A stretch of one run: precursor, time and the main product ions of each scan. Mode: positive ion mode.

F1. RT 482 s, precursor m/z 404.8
86.1 10
104.1 5
125.0 20
138.5 5
158.6 4
162.9 4
163.0 25
166.5 4
181.0 5
181.0 6
184.1 17
193.0 5
199.0 7
217.0 4
264.3 4
295.2 10
313.2 53
314.2 5
331.2 100
332.2 15
337.2 16
339.2 4
343.2 13
344.2 4
345.2 4
349.2 6
361.2 9
385.3 3

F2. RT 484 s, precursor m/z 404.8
86.1 9
104.1 3
125.0 12
163.0 19
181.0 4
181.0 5
184.1 18
199.0 9
217.0 4
295.2 11
296.2 4
313.2 44
314.2 5
331.2 100
332.2 15
336.2 3
337.2 8
339.2 5
343.2 11
344.2 4
349.2 4
361.2 5

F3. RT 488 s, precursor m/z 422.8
86.1 19
87.1 4
125.0 21
138.5 3
158.5 3
163.0 29
173.0 4
181.0 11
184.1 17
199.0 3
217.0 5
240.1 3
271.7 3
313.2 11
314.2 3
321.2 13
331.2 29
332.2 4
337.2 4
339.2 100
340.2 16
341.2 6
343.2 71
344.2 11
345.2 7
357.2 41
358.2 6
359.2 5
361.2 41
362.2 3
363.2 3
367.2 20
368.2 5
371.2 8
419.3 11
420.3 5

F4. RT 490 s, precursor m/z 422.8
86.1 23
125.0 27
158.5 5
163.0 40
166.5 6
181.0 4
181.0 8
184.1 16
199.0 8
217.0 4
258.0 4
295.2 4
313.2 14
321.2 19
322.2 5
329.2 3
331.2 24
332.2 6
337.2 4
339.2 100
340.2 18
341.2 7
343.2 69
344.2 10
345.2 8
349.2 4
357.2 44
358.2 9
359.2 7
361.2 36
363.2 5
367.2 24
368.2 4
371.2 5
389.2 4
419.3 13

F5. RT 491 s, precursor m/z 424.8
71.1 5
86.1 20
125.0 19
138.5 4
158.5 3
163.0 31
181.0 7
181.0 7
184.1 17
217.0 4
220.9 4
240.9 4
258.0 3
313.2 5
331.2 15
332.2 4
337.2 4
339.2 8
340.2 5
341.2 6
343.2 100
344.2 17
345.2 7
347.2 4
357.2 4
359.2 6
361.2 49
362.2 13
363.2 9
367.2 22
368.2 5
371.2 7
372.2 4
389.2 3
419.3 5
420.3 3

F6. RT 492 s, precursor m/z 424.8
71.1 4
86.1 21
95.1 4
125.0 17
138.5 5
163.0 28
173.0 4
181.0 4
181.0 6
184.1 20
199.0 5
217.0 4
229.1 3
240.9 6
282.6 3
331.2 16
337.2 4
339.2 13
340.2 4
341.2 6
342.2 3
343.2 100
344.2 26
345.2 9
357.2 4
359.2 8
360.9 3
361.2 49
362.2 10
363.2 10
367.2 28
368.2 9
371.2 9
372.2 4
389.2 3
419.3 6

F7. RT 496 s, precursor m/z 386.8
86.1 10
125.0 15
138.5 8
163.0 13
184.1 6
295.2 8
313.2 50
314.2 10
331.2 100
332.2 22
349.2 12

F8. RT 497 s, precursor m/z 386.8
86.1 16
125.0 10
138.5 7
163.0 24
181.0 6
181.0 7
184.1 15
264.3 7
295.2 27
313.2 58
314.2 9
331.2 7
331.2 100
332.2 22
349.2 6

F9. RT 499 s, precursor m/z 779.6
86.1 10
109.1 1
125.0 1
135.1 1
147.0 100
148.0 1
165.0 7
184.1 100
185.1 3
239.2 3
265.3 2
387.3 1
441.2 3
445.3 1
467.3 4
468.3 2
478.3 6
479.3 2
504.3 8
505.3 3
526.3 2
573.5 1
577.5 40
578.5 13
579.5 2
595.5 2
597.5 2
599.5 60
600.5 19
601.5 3
719.5 2
721.5 2
723.5 74
724.5 24
725.5 4
779.6 3

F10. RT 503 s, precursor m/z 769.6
86.1 3
125.0 2
147.0 17
184.1 100
185.1 6
186.1 2
195.0 1
478.3 7
479.3 2
504.3 4
505.3 1
551.5 3
552.5 2
561.5 2
563.5 1
573.5 2
577.5 3
583.5 1
599.5 4
625.5 2
627.5 1
697.5 1
698.5 1
707.5 11
708.5 5
709.5 6
723.5 4
724.5 2
729.5 1
756.6 5
757.6 2
760.6 2
766.6 8
767.1 2
767.6 7
769.6 3

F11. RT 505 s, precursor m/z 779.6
83.1 1
86.1 12
95.1 2
109.1 1
125.0 2
147.0 100
148.0 2
165.0 7
184.1 82
185.1 3
239.2 2
265.2 3
441.2 2
467.3 4
468.3 1
478.3 6
479.3 2
504.3 6
505.3 2
526.3 2
573.5 1
575.5 1
577.5 38
578.5 11
579.5 2
595.5 1
597.5 2
599.5 57
600.5 19
601.5 2
721.5 2
723.5 68
724.5 23
725.5 3
779.6 3

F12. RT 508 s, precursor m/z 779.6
86.1 9
95.1 1
97.1 1
109.1 1
121.1 2
125.0 1
147.0 100
148.0 2
165.0 7
184.1 75
185.1 4
239.2 3
265.3 3
266.3 1
441.2 3
467.3 6
478.3 5
504.3 6
505.4 1
526.3 2
577.5 38
578.5 15
579.5 2
595.5 1
597.5 1
599.5 63
600.5 19
601.5 3
651.4 1
719.5 1
721.5 2
722.5 1
723.5 69
724.5 24
725.5 3
779.6 3

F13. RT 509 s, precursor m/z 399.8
86.1 13
87.1 2
95.1 3
109.1 2
125.0 12
138.5 6
147.5 2
154.9 2
157.5 2
158.5 3
163.0 24
181.0 3
181.0 4
184.1 9
199.0 5
217.0 5
242.1 2
258.0 2
283.3 2
295.2 6
313.2 20
314.2 2
321.2 14
322.2 3
331.2 36
332.2 7
337.2 2
339.2 100
340.2 2
340.2 20
341.2 3
343.2 2
349.2 3
357.2 44
358.2 5

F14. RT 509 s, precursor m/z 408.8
86.1 16
125.0 18
138.5 5
158.5 3
163.0 11
181.0 5
184.1 6
199.0 5
217.0 7
264.3 4
295.2 9
313.2 41
314.2 9
319.2 5
321.2 3
331.2 100
332.2 20
335.2 4
337.2 20
339.2 9
349.2 5
357.2 3

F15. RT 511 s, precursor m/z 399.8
86.1 15
125.0 13
138.5 5
143.0 2
158.5 4
162.9 4
163.0 18
181.0 4
181.0 6
184.1 14
191.0 2
199.0 7
217.0 3
258.0 2
295.2 4
311.2 2
313.2 14
314.2 3
321.2 14
322.2 3
331.2 2
331.2 37
332.2 8
335.2 2
337.2 5
339.2 100
340.2 21
341.2 2
343.2 2
349.2 4
357.2 34
358.2 9
359.2 2
361.2 3

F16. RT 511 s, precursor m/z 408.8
86.1 9
125.0 11
163.0 20
181.0 7
184.1 18
185.1 4
217.0 4
258.0 7
295.2 14
296.2 4
313.2 34
314.2 6
331.2 100
332.2 17
333.2 4
337.2 18
339.2 13
349.2 4
355.2 5
359.3 4

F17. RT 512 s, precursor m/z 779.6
81.1 1
86.1 12
95.1 2
109.1 1
125.0 2
147.0 100
148.0 1
165.0 6
184.1 62
185.1 3
239.2 3
265.3 3
441.2 3
467.3 6
478.3 5
479.3 1
500.3 1
504.3 5
505.3 1
526.3 1
577.5 43
578.5 14
579.5 2
595.5 1
597.5 1
599.4 1
599.5 70
600.5 18
601.5 3
719.5 1
721.5 1
723.5 78
724.5 25
725.5 4
779.6 2

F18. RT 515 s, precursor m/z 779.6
86.1 10
109.1 1
147.0 100
148.0 2
165.0 6
184.1 46
185.1 2
239.2 3
265.2 3
441.2 2
467.3 4
468.3 1
478.3 4
500.3 1
504.3 5
505.4 2
526.3 2
577.5 38
578.5 11
579.5 1
595.5 2
597.5 1
599.5 62
600.5 18
601.5 3
719.5 1
721.5 1
723.5 76
724.5 24
725.5 4
779.6 2

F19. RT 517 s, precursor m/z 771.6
86.1 4
95.1 1
125.0 1
147.0 18
164.0 2
165.0 1
184.1 100
185.1 5
385.3 1
478.3 3
504.3 2
551.5 2
563.5 2
573.5 3
574.5 1
577.5 3
599.5 4
600.5 2
627.5 1
697.5 4
698.5 1
709.5 1
709.5 6
710.5 4
723.5 5
724.5 2
729.5 2
730.5 1
756.6 8
757.6 3
758.6 1
760.6 2
768.5 2
768.6 8
769.6 5
771.6 2

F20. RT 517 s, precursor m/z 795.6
86.1 2
147.0 20
163.0 2
165.0 3
184.1 100
185.1 5
186.1 2
478.3 4
504.3 4
577.5 3
587.5 2
599.5 3
609.5 2
625.5 3
626.5 2
651.5 3
655.6 6
656.6 2
697.5 3
723.5 5
724.5 3
725.6 2
733.5 5
734.5 5
737.5 2
739.5 2
749.5 3
756.6 4
757.6 2
760.6 2
773.5 2
782.6 11
783.6 4
792.6 7
793.6 3
795.6 2

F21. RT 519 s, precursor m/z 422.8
86.1 15
125.0 20
163.0 42
181.0 6
181.0 12
184.1 16
199.0 8
217.0 7
240.9 6
313.2 12
321.2 23
331.2 22
337.2 5
339.2 100
340.2 24
343.2 25
344.2 10
349.2 7
357.2 43
359.2 5
359.3 7
361.2 20
362.2 7
367.2 57
368.2 16
419.3 10
421.2 5

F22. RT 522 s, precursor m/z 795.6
86.1 6
147.0 25
184.1 100
185.1 6
478.3 3
504.3 3
551.5 3
577.5 4
587.5 2
599.5 4
600.5 2
603.5 2
613.5 3
625.5 3
626.5 2
645.5 3
649.5 3
651.5 5
652.5 3
655.6 6
656.6 2
723.5 6
724.5 2
733.5 7
734.5 3
739.5 2
749.5 3
756.6 5
757.5 3
773.5 2
782.6 13
783.6 6
792.6 7
793.6 5
795.5 2
795.6 3

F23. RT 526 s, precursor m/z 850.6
86.1 5
147.0 31
148.0 1
165.0 4
184.1 12
239.2 2
504.3 2
577.5 7
578.5 2
579.5 1
599.5 18
600.5 7
649.5 2
671.5 6
672.5 2
723.5 28
724.5 16
725.5 3
726.5 2
780.6 2
781.5 2
782.4 2
782.4 2
782.6 100
783.5 3
783.6 45
784.6 10
785.6 3
789.5 2
792.6 1
795.5 3
796.5 3
848.6 2
850.6 2

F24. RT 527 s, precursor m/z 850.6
86.1 3
147.0 31
184.1 11
185.1 2
467.2 2
504.3 2
513.2 2
577.4 2
577.5 10
578.5 6
599.5 14
600.5 10
649.5 2
665.5 2
671.5 8
672.5 3
723.4 2
723.5 34
724.5 15
725.5 2
769.5 2
780.5 2
781.6 1
782.6 100
783.6 50
784.6 12
785.6 3
789.5 2
790.5 2
791.5 2
795.5 8
796.5 2
808.6 2
848.6 2
850.6 3

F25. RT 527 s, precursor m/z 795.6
86.1 4
147.0 33
163.0 3
184.1 100
185.1 8
478.3 3
504.3 3
577.5 4
578.5 2
587.5 3
599.5 6
600.5 2
621.5 2
625.5 3
651.5 13
652.5 8
653.5 2
655.6 6
656.6 3
697.5 2
723.5 5
724.5 2
733.5 8
734.5 3
735.5 2
749.5 3
750.5 2
756.5 3
757.5 2
760.6 3
782.6 14
783.6 7
792.6 9
793.6 7
795.6 2
795.6 2

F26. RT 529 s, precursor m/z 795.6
86.1 5
147.0 29
163.0 3
184.1 100
185.1 5
478.3 2
504.3 2
577.5 4
599.5 6
603.5 3
625.5 3
645.5 2
651.5 16
652.5 8
653.5 3
655.6 4
656.6 2
697.5 2
723.5 8
724.5 4
733.5 4
734.5 4
735.5 3
737.5 2
738.5 2
739.5 4
745.5 2
749.5 4
750.5 2
756.6 4
782.6 14
783.6 6
784.6 2
792.6 7
793.6 5
795.6 3

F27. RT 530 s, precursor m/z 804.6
86.1 4
125.0 2
147.0 26
165.0 2
184.1 100
185.1 4
313.3 1
478.3 1
504.3 1
577.5 1
599.5 4
600.5 2
601.5 1
603.5 5
621.5 11
622.5 6
623.5 2
625.5 11
626.5 4
649.5 1
723.5 2
745.5 10
746.5 5
747.5 2
749.5 11
750.5 4
782.6 3
783.6 1
804.6 15

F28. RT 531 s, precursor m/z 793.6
86.1 6
147.0 34
165.0 3
184.1 100
185.1 9
186.1 3
478.3 3
504.3 4
577.5 3
587.5 3
599.5 9
600.5 3
603.5 3
605.6 8
606.6 4
609.5 3
621.5 4
625.5 4
651.5 21
652.5 10
653.5 3
655.6 4
723.5 10
724.5 4
731.5 5
733.5 14
734.5 5
739.5 2
745.5 3
749.5 6
750.5 3
756.6 7
782.6 16
783.6 6
790.6 4
793.6 4

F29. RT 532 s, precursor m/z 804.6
86.1 6
125.0 2
147.0 39
165.0 3
184.1 100
185.1 5
313.3 2
467.3 1
478.3 2
489.2 2
504.3 1
577.5 1
599.5 6
600.5 3
603.5 6
604.5 2
621.5 23
622.5 10
623.5 3
625.5 11
626.5 4
723.5 1
745.5 18
746.5 9
747.5 3
749.5 14
750.5 4
773.5 1
782.6 4
783.6 2
804.6 26

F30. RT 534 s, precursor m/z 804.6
86.1 6
125.0 2
147.0 48
165.0 3
184.1 100
185.1 4
313.3 3
478.3 2
489.2 3
504.3 2
599.5 9
600.5 4
603.5 7
604.5 3
621.5 34
622.5 15
623.5 4
625.5 14
626.5 4
723.5 2
745.5 31
746.5 15
747.5 5
749.5 15
750.5 5
756.6 1
773.5 1
782.6 3
783.6 2
802.6 1
804.4 1
804.6 39

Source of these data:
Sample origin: Mus musculus
MS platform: impact
Preparation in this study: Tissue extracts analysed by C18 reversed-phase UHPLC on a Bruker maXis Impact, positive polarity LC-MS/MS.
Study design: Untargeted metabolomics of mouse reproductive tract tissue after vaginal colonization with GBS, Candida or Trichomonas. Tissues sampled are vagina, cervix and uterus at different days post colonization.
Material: cervix
Treatment: GBS colonization
Method: C18 RP-UHPLC positive maXis Impact
